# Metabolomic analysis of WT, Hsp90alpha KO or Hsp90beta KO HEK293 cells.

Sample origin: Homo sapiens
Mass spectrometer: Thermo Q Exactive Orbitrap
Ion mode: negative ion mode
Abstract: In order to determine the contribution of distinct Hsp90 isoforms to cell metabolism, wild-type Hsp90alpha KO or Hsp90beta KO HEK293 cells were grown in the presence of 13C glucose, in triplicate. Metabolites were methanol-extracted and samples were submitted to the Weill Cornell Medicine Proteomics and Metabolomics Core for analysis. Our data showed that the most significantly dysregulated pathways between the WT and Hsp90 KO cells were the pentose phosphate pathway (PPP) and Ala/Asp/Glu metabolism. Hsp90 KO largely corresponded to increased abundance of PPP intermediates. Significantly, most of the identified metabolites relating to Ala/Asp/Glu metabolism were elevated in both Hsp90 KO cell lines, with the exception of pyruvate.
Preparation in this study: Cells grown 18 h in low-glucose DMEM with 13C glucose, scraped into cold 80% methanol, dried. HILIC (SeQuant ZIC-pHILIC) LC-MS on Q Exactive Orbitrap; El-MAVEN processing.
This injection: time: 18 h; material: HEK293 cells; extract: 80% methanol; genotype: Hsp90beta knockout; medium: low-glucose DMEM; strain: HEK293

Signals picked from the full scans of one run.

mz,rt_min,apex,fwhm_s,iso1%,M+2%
375.275,1.79,4.3e5,15,25,-
683.592,1.79,1.3e5,23,-,-
313.078,1.79,1.0e5,23,-,-
367.212,1.79,7.6e4,15,-,-
816.589,1.79,6.4e4,11,46,-
790.574,1.79,5.9e4,12,-,-
311.296,1.79,4.7e4,18,-,-
491.358,1.79,4.2e4,10,-,-
311.168,1.81,1.2e5,17,-,-
325.184,1.81,6.9e4,18,-,-
85.156,1.81,4.3e4,6,-,-
297.047,1.81,3.3e4,6,-,-
473.218,1.83,4.3e5,17,28,5
75.009,1.83,3.1e5,6,-,-
80.373,1.83,5.4e4,5,-,-
445.200,1.85,1.1e5,17,37,-
445.186,1.85,8.4e4,12,-,-
613.546,1.85,6.6e4,10,46,-
684.595,1.85,5.8e4,22,-,-
449.174,1.85,5.5e4,17,-,-
294.982,1.85,4.5e4,17,-,-
417.359,1.85,3.7e4,12,-,-
279.163,1.85,3.3e4,10,-,-
235.134,1.87,8.6e4,15,-,-
421.155,1.87,5.8e4,16,-,-
343.285,1.87,5.5e4,11,-,-
77.934,1.87,4.2e4,9,-,-
323.106,1.87,4.2e4,11,-,-
585.512,1.87,4.0e4,7,-,-
303.233,1.89,1.2e5,16,21,-
297.153,1.89,6.5e4,13,-,-
327.233,1.89,6.0e4,15,-,-
319.241,1.89,5.7e4,16,-,-
130.061,1.89,4.9e4,16,-,-
329.269,1.89,4.6e4,20,-,-
119.039,1.89,4.1e4,30,-,-
255.124,1.89,3.4e4,14,-,-
115.040,1.91,4.2e5,6,-,-
239.060,1.91,2.7e5,18,-,-
279.233,1.91,1.1e5,14,-,-
